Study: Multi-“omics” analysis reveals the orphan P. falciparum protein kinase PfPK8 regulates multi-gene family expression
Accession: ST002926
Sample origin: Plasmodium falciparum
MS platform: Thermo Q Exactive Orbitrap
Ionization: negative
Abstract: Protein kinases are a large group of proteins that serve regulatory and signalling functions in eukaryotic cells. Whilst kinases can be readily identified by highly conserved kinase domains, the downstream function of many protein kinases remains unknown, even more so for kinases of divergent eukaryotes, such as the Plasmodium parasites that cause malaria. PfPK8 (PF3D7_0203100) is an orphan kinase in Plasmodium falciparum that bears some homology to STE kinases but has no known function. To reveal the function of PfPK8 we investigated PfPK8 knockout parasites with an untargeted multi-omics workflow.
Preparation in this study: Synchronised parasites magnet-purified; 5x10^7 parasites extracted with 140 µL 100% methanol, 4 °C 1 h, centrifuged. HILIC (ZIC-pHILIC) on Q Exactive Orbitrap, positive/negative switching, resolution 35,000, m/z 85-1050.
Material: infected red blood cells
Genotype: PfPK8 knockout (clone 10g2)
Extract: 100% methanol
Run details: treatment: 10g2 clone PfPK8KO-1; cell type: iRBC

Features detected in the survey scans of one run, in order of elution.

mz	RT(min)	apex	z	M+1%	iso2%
442.852	25.90	7.6e4	-	-	-
344.877	25.90	7.4e4	-	-	-
462.848	25.90	7.3e4	-	-	-
397.859	25.90	7.0e4	-	-	-
450.842	25.90	6.2e4	-	-	-
417.856	25.90	6.0e4	-	-	-
283.907	25.90	5.2e4	-	-	-
418.852	25.92	5.0e4	-	-	-
548.820	25.95	7.6e4	-	-	-
515.830	25.95	6.1e4	-	-	-
144.987	25.95	5.2e4	-	-	-
772.747	25.99	5.3e4	-	-	-
686.779	26.00	6.1e4	-	-	-
972.680	26.02	6.4e4	-	-	-
782.076	26.02	6.2e4	-	-	-
719.096	26.04	8.3e4	-	-	-
724.769	26.04	7.8e4	-	-	-
219.175	26.04	7.4e4	-	-	-
895.368	26.05	1.4e5	-	-	-
666.783	26.05	1.0e5	-	-	-
746.754	26.05	9.9e4	-	-	-
112.977	26.07	2.4e5	-	-	-
140.966	26.07	1.8e5	-	-	-
112.997	26.07	1.0e5	-	-	-
112.979	26.08	1.7e5	-	-	-
966.014	26.08	1.3e5	-	-	-
860.380	26.08	1.2e5	-	-	-
817.399	26.10	1.3e5	-	-	-
250.920	26.10	1.3e5	-	-	-
122.982	26.12	2.5e5	-	-	-
400.924	26.14	3.9e5	-	-	-
166.973	26.14	3.5e5	-	-	-
431.868	26.14	3.5e5	-	-	-
228.901	26.14	3.2e5	-	-	-
334.939	26.14	3.1e5	-	-	-
314.918	26.14	1.7e5	-	-	-
242.947	26.14	1.0e5	-	-	-
122.956	26.15	4.2e5	-	-	-
250.940	26.15	3.5e5	-	-	-
983.671	26.15	3.1e5	-	-	-
